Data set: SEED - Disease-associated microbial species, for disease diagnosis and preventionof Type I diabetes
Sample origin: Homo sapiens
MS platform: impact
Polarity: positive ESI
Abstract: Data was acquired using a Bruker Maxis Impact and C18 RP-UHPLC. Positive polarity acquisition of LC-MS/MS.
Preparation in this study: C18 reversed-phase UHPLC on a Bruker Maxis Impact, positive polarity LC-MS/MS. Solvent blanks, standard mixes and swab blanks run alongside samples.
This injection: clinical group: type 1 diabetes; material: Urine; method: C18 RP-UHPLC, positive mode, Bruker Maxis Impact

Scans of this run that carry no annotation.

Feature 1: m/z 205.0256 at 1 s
strong (>30%): 84.9593 98.9860 116.9975 144.9934
medium (5-30%): 102.9710 135.0072 153.0175 156.9718 163.0041 174.9868 181.0133 184.9700
weak (<5%): 56.9680 120.9815 138.9947 164.0078

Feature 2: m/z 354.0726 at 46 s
strong (>30%): 208.0288 226.0396 244.0506 252.0203 270.0295 288.0401
medium (5-30%): 116.9973 121.0277 167.0040 176.0700 179.0015 190.0187 197.0123 207.0440 207.1137 209.0317 215.0234 234.0092 245.0548 261.0248 269.0443 271.0327 287.0569 312.0504
weak (<5%): 164.0748 182.9963 233.0218 244.0197 251.0302 282.0264

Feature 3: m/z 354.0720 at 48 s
strong (>30%): 208.0288 226.0399 244.0497 270.0307
medium (5-30%): 120.0463 121.0269 121.0623 143.0168 146.0584 176.0692 179.0009 185.0136 190.0164 197.0102 207.0420 212.9506 215.0244 234.0058 243.0597 245.0608 252.0208 261.0349 262.0580 269.0467 269.9830 271.0383 286.0732 288.0402 312.0513

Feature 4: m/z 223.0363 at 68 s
strong (>30%): 151.0405
medium (5-30%): 84.9611 108.0213 116.9748 136.0763 144.0775 150.9809 156.9769 165.0569 174.9850 205.1335 221.1258
weak (<5%): 132.9717

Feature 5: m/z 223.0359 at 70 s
strong (>30%): 151.0406
medium (5-30%): 84.9583 108.0171 119.0503 132.9695 135.0943 136.0744 138.9651 144.0843 150.9823 163.0843 165.0639 174.9847

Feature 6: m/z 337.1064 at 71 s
strong (>30%): 120.0817 214.9185 232.9285 250.9387 258.9633 276.9742 337.1057
medium (5-30%): 84.9613 98.9877 109.0644 127.0739 132.0440 143.0806 158.9294 166.0210 166.0857 176.9371 181.0537 186.9217 194.9482 198.9973 204.9348 208.0341 217.0078 222.9457 233.9693 234.9525 240.0530 240.9516 241.0207 251.9470 255.0321 260.9616 266.0338 268.9512 284.0509

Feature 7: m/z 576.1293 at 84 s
strong (>30%): 236.0247 254.0346 272.0450 397.0727 415.0825
medium (5-30%): 105.0331 174.0226 180.0673 192.0338 210.0452 218.0144 228.0554 255.0382 327.1029 345.1133 358.0650 371.0920 398.0759 416.0851
weak (<5%): 211.0490 219.0166 237.0258 273.0482 309.0915 328.1068 346.1157 353.0830 372.0956 383.0837 417.0848 433.0886 453.0311 471.0406 510.0509

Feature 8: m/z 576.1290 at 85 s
strong (>30%): 210.0452 236.0238 254.0348 397.0720 415.0825
medium (5-30%): 105.0336 180.0661 192.0342 218.0132 228.0554 255.0385 272.0446 327.1028 328.1070 345.1137 346.1178 353.0831 371.0915 398.0743 416.0856
weak (<5%): 174.0241 211.0492 229.0601 237.0270 273.0479 309.0904 358.0598 372.0974 383.0831 417.0855 453.0294 471.0404 510.0511

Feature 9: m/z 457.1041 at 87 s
strong (>30%): 192.0341 210.0450 228.0551 236.0248 254.0347
medium (5-30%): 105.0341 174.0235 218.0143 255.0383 272.0453 296.0554 327.1032 345.1125 397.0714 415.0819
weak (<5%): 193.0364 211.0480 229.0588 237.0276 252.0648 273.0469 278.0484 309.0942 346.1172 371.0909 398.0717 416.0825

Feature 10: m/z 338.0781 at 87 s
strong (>30%): 192.0340 210.0452 228.0548 236.0245 254.0343
medium (5-30%): 105.0346 174.0242 211.0479 218.0133 245.0280 255.0397 258.9642 272.0457 296.0559
weak (<5%): 98.9872 116.9961 127.0793 144.0819 162.0240 163.0067 180.0332 183.0351 193.0372 229.0612 237.0282 246.0657 252.0650 253.0493 256.0346 270.0782 273.0494 274.0376 277.0485 278.0464

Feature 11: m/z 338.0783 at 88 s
strong (>30%): 192.0343 210.0443 228.0553 236.0237 254.0353
medium (5-30%): 105.0331 174.0248 211.0471 218.0143 245.0301 255.0398 272.0447 296.0546
weak (<5%): 162.0255 175.0287 180.0339 181.0171 193.0364 229.0603 237.0278 246.0650 252.0658 253.0512 258.9642 266.0390 270.0786 274.0416 278.0488

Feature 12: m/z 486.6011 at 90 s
strong (>30%): 105.0335 471.0419
medium (5-30%): 106.0383 180.0676 254.0330 264.0189 296.0558 308.1255 309.9937 367.0140 453.0305 454.0349 472.0444
weak (<5%): 181.0685 192.0341 236.0226 272.0449 278.0320 282.0303 309.1317 310.1654 311.1490 328.0049 339.0911 368.0163 383.0869 425.0462 425.0777 435.0230 455.0336 473.0401 475.0312

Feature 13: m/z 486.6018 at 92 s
strong (>30%): 105.0335 471.0407
medium (5-30%): 106.0367 180.0659 210.0472 254.0373 296.0530 309.0855 309.9930 367.0090 425.0593 453.0281 454.0340 472.0430
weak (<5%): 181.0670 228.0547 236.0222 264.0247 272.0481 282.0370 291.9783 300.0431 308.1124 309.1380 310.0848 310.1669 328.0072 339.0932 383.0871 427.0500

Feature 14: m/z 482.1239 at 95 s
strong (>30%): 259.0760 277.0876
medium (5-30%): 97.9919 105.0341 160.0294 206.0505 210.0449 218.0499 224.0610 228.0571 236.0265 236.0601 254.0347 260.0732 276.0173 278.0861 295.1030 303.0653 312.0730 321.0709 339.0968 383.0811 419.0504 482.1246
weak (<5%): 130.0516 134.0162 142.0186 180.0671 192.0341 258.0084 279.0796 281.0728 282.0287 287.1031 384.0929 453.0302

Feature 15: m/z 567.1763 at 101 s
strong (>30%): 259.0764 277.0869
medium (5-30%): 260.0771 278.0886 287.1016 303.0693 312.0724 321.0747 344.1320 479.1972 504.1056 567.1773
weak (<5%): 130.0478 142.0164 160.0291 188.0396 206.0494 210.0447 236.0610 276.0198 279.0928 281.0736 295.0989 304.0802 305.0778 309.0840 325.0478 343.0587 345.1320 387.1657 395.1323 462.1734 468.1391 480.2014 520.0681 523.1887

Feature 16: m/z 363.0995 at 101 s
strong (>30%): 105.0334 218.0505 259.0766 277.0871
medium (5-30%): 97.9913 106.0368 116.0013 134.0127 142.0164 160.0278 178.0369 191.0386 192.0371 203.0373 206.0505 207.0322 209.0502 210.0460 221.0434 224.0651 228.0577 234.0224 236.0594 237.0598 242.0491 248.0608 254.0369 260.0584 274.0413 275.0330 278.0731 293.0753 294.0613 295.0956 303.0697 321.0761

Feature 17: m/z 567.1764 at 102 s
strong (>30%): 259.0762 277.0865
medium (5-30%): 260.0780 278.0902 287.1017 295.0961 303.0705 312.0715 344.1295 479.1976 504.1036 567.1752
weak (<5%): 97.9906 142.0175 160.0304 178.0386 206.0496 236.0599 248.0592 279.0884 281.0715 304.0760 321.0733 345.1310 377.1160 395.1281 435.1204 460.1181 480.2022 523.1844 524.1875

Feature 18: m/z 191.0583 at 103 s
strong (>30%): 91.0535 142.0170 160.0290
medium (5-30%): 97.9910 105.0356 116.0026 116.0484 121.9888 124.0053 137.0429 140.0025 144.0433 158.0143 162.0563 176.0226 178.0387 186.0031
weak (<5%): 96.0143

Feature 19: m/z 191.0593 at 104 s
strong (>30%): 91.0539 142.0184 160.0292
medium (5-30%): 92.0551 124.0073 140.0032 158.0151 162.0559 176.0254 178.0407 185.0230
weak (<5%): 97.9913 121.9912 132.0363 147.0433 159.0458 167.0146

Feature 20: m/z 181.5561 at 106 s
strong (>30%): 91.0541 105.0337 142.0176 160.0293
medium (5-30%): 77.0402 95.0478 97.9920 116.0021 124.0073 139.0304 158.0130 174.9878 178.0355
weak (<5%): 92.0568 96.0135 103.0080 105.0082 106.0421 113.9646 114.0215 127.9787 128.0015 134.0153 138.9666 140.0018 145.0311 163.0413 176.0226 176.9800

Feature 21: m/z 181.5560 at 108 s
strong (>30%): 91.0539 124.0063 142.0177
medium (5-30%): 97.9900 105.0385 139.0278 140.0017 145.0301 152.0229 158.0128 160.0285 163.0425 174.9831 176.0225 178.0391
weak (<5%): 77.0369 97.9688 106.0479 130.0168 141.0244

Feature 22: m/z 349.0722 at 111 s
strong (>30%): 97.9914 116.0018 134.0137 206.0492 218.0507 236.0611 259.0768 277.0871
medium (5-30%): 91.0557 152.0248 188.0392 192.0317 200.0401 209.0490 210.0495 224.0622 237.0658 242.0687 243.1022 248.0569 250.0778 260.0605 261.1091 278.0728 279.1225 287.0990 288.1036 293.0844 296.0807
weak (<5%): 56.9662 159.0486 160.0303 161.0780 219.0542 262.0935 304.1129

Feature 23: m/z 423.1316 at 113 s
strong (>30%): 259.0767 277.0867
medium (5-30%): 97.9921 206.0510 218.0490 236.0599 260.0615 278.0894 295.0970
weak (<5%): 116.0017 134.0116 142.0179 160.0290 188.0382 192.0343 210.0449 224.0595 242.0711 248.0618 279.0970 296.0844 321.0786 339.0884

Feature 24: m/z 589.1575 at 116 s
strong (>30%): 309.0842 325.0495 343.0583 589.1586
medium (5-30%): 259.0773 277.0850 287.1034 288.0988 299.0695 307.0849 310.0853 312.0702 325.1232 326.0536 344.0595 361.0688 454.0947 461.0962 463.1041 464.1096 518.1224 545.1688 546.1721 571.1503 572.1445 586.1500 586.6552 587.1569
weak (<5%): 349.0576 388.0755 397.0698 398.0640 410.0977 434.0949 528.1365 558.0175

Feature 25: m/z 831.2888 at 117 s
strong (>30%): 277.0870 567.1767 568.1793
medium (5-30%): 259.0747 278.0874 287.1010 309.0832 344.1295 345.1269 395.1263 435.1227 462.1713 479.1989 480.1985 523.1877 524.1860 569.1824
weak (<5%): 211.1313 260.0769 295.0983 303.0701 312.0727 339.0911 362.1375 431.1269 436.1281 463.1792 553.1836 589.1559 644.0123

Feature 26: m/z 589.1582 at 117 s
strong (>30%): 309.0847 325.0497 343.0597 589.1602
medium (5-30%): 272.0222 277.0906 287.1012 299.0678 310.0855 325.1252 326.0521 331.0423 340.0559 344.0619 361.0642 398.0701 410.1026 453.1010 454.0950 463.1012 518.6135 545.1722 546.1719 571.1512 572.1429 586.1487 586.6555 587.1490
weak (<5%): 265.1205 281.0579 397.0658 464.1069 471.1176 484.1639 518.1317 534.0905

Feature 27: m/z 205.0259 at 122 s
strong (>30%): 84.9592 98.9864 116.9977 135.0083
medium (5-30%): 91.0541 97.9922 102.9710 120.9831 124.0086 142.0175 144.9936 153.0181 156.9763 160.0311 163.0029 174.9858 181.0140 184.9722
weak (<5%): 116.0029 132.0466 138.9618 140.9344 143.0210 179.0501

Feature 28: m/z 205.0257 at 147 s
strong (>30%): 84.9598 98.9868 116.9973
medium (5-30%): 102.9703 120.9812 135.0076 138.9891 144.9924 153.0191 156.9769 163.0043 174.9866 181.0123 184.9664
weak (<5%): 101.9852 130.0655

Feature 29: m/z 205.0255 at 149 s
strong (>30%): 84.9594 98.9856 163.0037
medium (5-30%): 102.9695 116.9977 120.9811 130.0633 135.0068 144.9929 153.0203 174.9866 181.0164 184.9681
weak (<5%): 81.9603 84.9392 156.9737

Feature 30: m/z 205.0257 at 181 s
strong (>30%): 84.9594 98.9867 116.9974 144.9927
medium (5-30%): 91.0539 102.9706 109.0969 118.0667 119.0739 120.9801 130.0638 135.0088 156.9711 160.0757 163.0013 170.0605 174.9852 181.0153

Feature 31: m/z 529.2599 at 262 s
strong (>30%): 353.2309
medium (5-30%): 217.0332 291.1273 309.1389 315.1957 333.1673 351.1591 351.2161 354.2354 529.2628
weak (<5%): 119.0845 133.1039 145.1035 161.1302 172.9812 187.0088 199.0250 269.1909 273.1213 273.2208 297.1392 311.1513 316.1998 320.2668 327.1237 327.1530 329.1338 335.2179 352.1631 353.1490 354.1935 355.1965 355.2356 369.1718 371.2145 412.2830

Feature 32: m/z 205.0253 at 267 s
strong (>30%): 84.9596 98.9867 163.0042
medium (5-30%): 102.9695 116.9966 120.9818 135.0077 144.9925 153.0198 174.9871 181.0144

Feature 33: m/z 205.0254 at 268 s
strong (>30%): 84.9593 98.9867 116.9980 144.9923
medium (5-30%): 102.9702 120.9821 135.0086 138.9912 153.0181 163.0031 174.9832 181.0128

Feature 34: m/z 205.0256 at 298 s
strong (>30%): 84.9592 98.9868 116.9978 163.0033
medium (5-30%): 102.9697 135.0086 144.9919 153.0196 181.0119
weak (<5%): 120.9782 156.9719

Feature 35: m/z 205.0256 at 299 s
strong (>30%): 84.9594 98.9873
medium (5-30%): 102.9700 116.9972 135.0080 144.9927 163.0022 181.0166
weak (<5%): 120.9717 153.0188

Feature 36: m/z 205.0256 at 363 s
strong (>30%): 84.9595 98.9868
medium (5-30%): 102.9703 116.9976 135.0078 144.9930 153.0189 163.0026 181.0116
weak (<5%): 119.9945 120.9830

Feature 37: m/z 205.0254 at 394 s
strong (>30%): 84.9593 98.9863
medium (5-30%): 102.9698 116.9975 135.0080 144.9926 153.0198 163.0031 181.0135
weak (<5%): 120.9836

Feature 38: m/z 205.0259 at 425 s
strong (>30%): 84.9592 98.9873 116.9970
medium (5-30%): 102.9701 120.9804 135.0092 144.9928 153.0175 163.0019 181.0166
weak (<5%): 85.9616

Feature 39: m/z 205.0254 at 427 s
strong (>30%): 84.9594 98.9864
medium (5-30%): 102.9698 116.9969 120.9820 135.0072 144.9931 163.0035
weak (<5%): 153.0167

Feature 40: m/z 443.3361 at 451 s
strong (>30%): 443.3349
weak (<5%): 232.9303
